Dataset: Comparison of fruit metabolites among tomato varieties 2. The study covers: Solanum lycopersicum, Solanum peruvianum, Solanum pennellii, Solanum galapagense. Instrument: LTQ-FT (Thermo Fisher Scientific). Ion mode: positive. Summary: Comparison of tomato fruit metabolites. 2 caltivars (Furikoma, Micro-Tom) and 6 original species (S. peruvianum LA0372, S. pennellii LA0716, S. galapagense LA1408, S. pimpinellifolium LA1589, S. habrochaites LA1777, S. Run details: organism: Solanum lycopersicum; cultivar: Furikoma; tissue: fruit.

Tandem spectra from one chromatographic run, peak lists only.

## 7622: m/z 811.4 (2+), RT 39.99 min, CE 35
strong (>30%): 680.4 736.8 737.5
medium (5-30%): 666.2 722.9 788.5 793.3 794.1 1066.5 1164.6 1165.6 1166.6 1222.6
weak (<5%): 666.9 727.8 728.5 802.2 1065.4

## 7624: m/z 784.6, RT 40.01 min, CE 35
strong (>30%): 502.2 504.1 752.9
medium (5-30%): 443.3 445.3 505.1 520.4 599.3 601.3 686.8 769.4

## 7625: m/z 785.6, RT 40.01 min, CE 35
strong (>30%): 502.3 503.2 504.6 505.4 520.6 522.5 523.2 553.4 573.5 575.6 728.3
medium (5-30%): 362.4 419.2 443.1 455.3 475.0 521.4 601.0 644.3 687.8 740.2

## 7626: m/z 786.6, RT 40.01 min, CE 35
strong (>30%): 506.1 524.3 553.4 601.6 650.9 768.3
medium (5-30%): 388.3 455.2 472.7 478.5 479.5 502.3 503.5 520.5 522.4 523.7 535.6 561.3 609.2 614.2 645.3 658.5

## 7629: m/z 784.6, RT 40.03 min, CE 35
strong (>30%): 502.2 504.5 520.3 599.4
medium (5-30%): 303.4 359.9 522.5 601.8
weak (<5%): 478.5

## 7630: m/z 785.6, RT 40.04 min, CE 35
strong (>30%): 502.4 504.4 505.3 520.2 522.3 644.5
medium (5-30%): 313.1 472.6 503.4 521.4 547.5 597.4 600.6 601.7 616.2

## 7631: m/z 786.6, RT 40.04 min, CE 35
strong (>30%): 502.6 504.5 554.4 601.4 603.6 718.0 736.5 768.1
medium (5-30%): 258.3 284.2 443.5 478.7 503.4 505.4 506.3 520.6 521.3 522.5 524.0 585.3 645.7 688.5

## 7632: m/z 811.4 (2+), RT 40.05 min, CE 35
strong (>30%): 680.2 736.9
medium (5-30%): 666.3 681.0 723.0 788.4 794.0 1066.5 1164.7 1165.6 1222.5
weak (<5%): 727.8 738.0 789.0 1166.7

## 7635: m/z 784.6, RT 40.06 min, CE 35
strong (>30%): 502.4 504.5 522.4 601.6
medium (5-30%): 397.2 443.4 559.1 569.4 599.3 653.6 688.5 752.0 764.9

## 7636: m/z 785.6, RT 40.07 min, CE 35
strong (>30%): 478.2 502.3 503.3 505.2 520.6 602.2 644.2
medium (5-30%): 319.5 445.1 471.2 504.3 521.5 523.7 602.8 656.7

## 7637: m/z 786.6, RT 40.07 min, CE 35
strong (>30%): 502.5 503.3 506.5 554.3 601.6 603.4 709.5
medium (5-30%): 485.0 507.1 520.2 522.3 524.6 577.5 631.5 639.5 645.8 658.3 659.6 690.3 726.2 768.4 769.7

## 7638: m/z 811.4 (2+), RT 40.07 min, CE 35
strong (>30%): 680.2 736.9
medium (5-30%): 666.3 681.0 723.0 788.4 789.0 1066.5 1164.5 1165.5 1222.6
weak (<5%): 728.4 794.1 1065.4

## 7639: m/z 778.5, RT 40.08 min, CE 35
strong (>30%): 387.7 455.3 478.5 479.5 500.5 502.4 510.2 518.1 553.7 595.5 680.7 718.6 722.5 746.6 760.4
medium (5-30%): 319.4 380.6 472.3 473.0 498.4 503.6 515.9

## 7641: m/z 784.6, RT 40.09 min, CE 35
strong (>30%): 502.4 504.3 522.4 599.7
medium (5-30%): 319.5 456.4 503.1 508.1 520.1 643.7 721.6
weak (<5%): 424.3

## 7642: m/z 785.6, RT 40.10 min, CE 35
strong (>30%): 502.4 503.4 504.5 505.5 520.5 521.4 602.7
medium (5-30%): 307.5 433.3 478.5 480.4 494.2 522.3 553.5 599.2 607.1 643.9 657.3 687.5 697.8 710.9
weak (<5%): 319.5

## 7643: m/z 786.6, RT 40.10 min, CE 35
strong (>30%): 502.4 503.3 504.4 505.6 506.6 520.7 524.4 553.3 768.6
medium (5-30%): 319.5 479.6 480.4 522.3 574.2 587.8 601.1 624.8 631.8 645.7 648.4 658.5 737.0

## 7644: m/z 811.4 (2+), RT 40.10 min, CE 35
strong (>30%): 680.4 736.9
medium (5-30%): 666.2 722.8 728.1 788.3 789.0 793.5 1066.4 1164.6 1165.5 1166.5 1222.5
weak (<5%): 667.0

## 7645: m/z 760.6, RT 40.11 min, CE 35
strong (>30%): 575.3
medium (5-30%): 424.3 479.6 497.3 502.5 503.6 504.5 547.3 619.2 742.2
weak (<5%): 496.4 498.3

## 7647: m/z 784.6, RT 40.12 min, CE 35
strong (>30%): 502.4 504.4 553.3 601.3
medium (5-30%): 369.5 437.1 519.6 520.6 522.1 522.9 643.1 686.9 740.6

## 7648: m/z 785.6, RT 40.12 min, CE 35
strong (>30%): 455.4 502.4 504.4 505.4 522.1 523.5 553.7 707.7
medium (5-30%): 319.4 436.5 503.5 600.2 601.1 602.7 644.4 657.1 667.3 735.7 751.3

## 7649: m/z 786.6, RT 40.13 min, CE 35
strong (>30%): 502.5 524.5 601.6
medium (5-30%): 338.6 341.2 367.7 456.5 478.4 504.6 506.2 522.6 523.9 548.2 586.2 600.6 603.4 606.3 624.4 645.7 768.8
weak (<5%): 530.2 757.3

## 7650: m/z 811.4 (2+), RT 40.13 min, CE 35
strong (>30%): 680.4 736.8 737.5
medium (5-30%): 666.2 722.9 728.1 788.5 793.6 995.4 1065.5 1066.6 1164.6 1165.5 1166.5 1222.5

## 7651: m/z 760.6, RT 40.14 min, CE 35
strong (>30%): 575.5 619.4
medium (5-30%): 282.9 400.0 405.3 480.5 496.2 497.6 498.5 503.2 504.4 505.6 522.3 549.1 553.6 577.4 662.5 671.7 725.5 729.0
weak (<5%): 459.3 547.4

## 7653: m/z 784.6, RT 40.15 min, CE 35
strong (>30%): 502.3 504.2 520.4 522.4
medium (5-30%): 337.3 473.6 478.6 591.5 598.5 599.5

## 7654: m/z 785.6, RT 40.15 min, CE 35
strong (>30%): 455.4 502.4 504.1 523.4 602.6 644.7 764.0
medium (5-30%): 333.1 443.4 478.3 504.7 505.7 521.3 643.3 678.6 685.8 696.0 709.2 726.4 734.8 741.4 767.6

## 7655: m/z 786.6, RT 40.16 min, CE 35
strong (>30%): 506.5 520.5 522.4 548.3 601.5 617.9 658.5 768.3
medium (5-30%): 338.4 502.3 503.2 504.2 505.9 523.7 524.4 532.4 558.9 576.7 599.7 614.5 679.8 759.8

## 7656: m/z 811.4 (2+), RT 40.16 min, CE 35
strong (>30%): 680.4 736.9
medium (5-30%): 666.2 722.8 788.4 793.7 1164.6 1165.6 1222.5
weak (<5%): 723.5 728.0 737.9 789.1 1066.4 1166.6

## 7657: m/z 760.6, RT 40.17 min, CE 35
strong (>30%): 575.4
medium (5-30%): 266.0 455.4 479.6 497.3 503.5 504.6 619.5 621.8 742.6
weak (<5%): 390.9 453.2 502.5 588.3 699.5 735.1

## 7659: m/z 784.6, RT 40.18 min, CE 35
strong (>30%): 502.5 504.3 522.2
medium (5-30%): 446.4 478.6 515.3 569.4 575.4 599.0 643.3 685.6
weak (<5%): 443.2

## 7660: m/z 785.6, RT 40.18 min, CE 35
strong (>30%): 502.4 504.3 520.4 521.5 553.6 657.1
medium (5-30%): 260.3 310.4 387.0 483.4 505.6 522.4 523.3 528.5 548.1 601.4 645.0
weak (<5%): 455.4 768.0
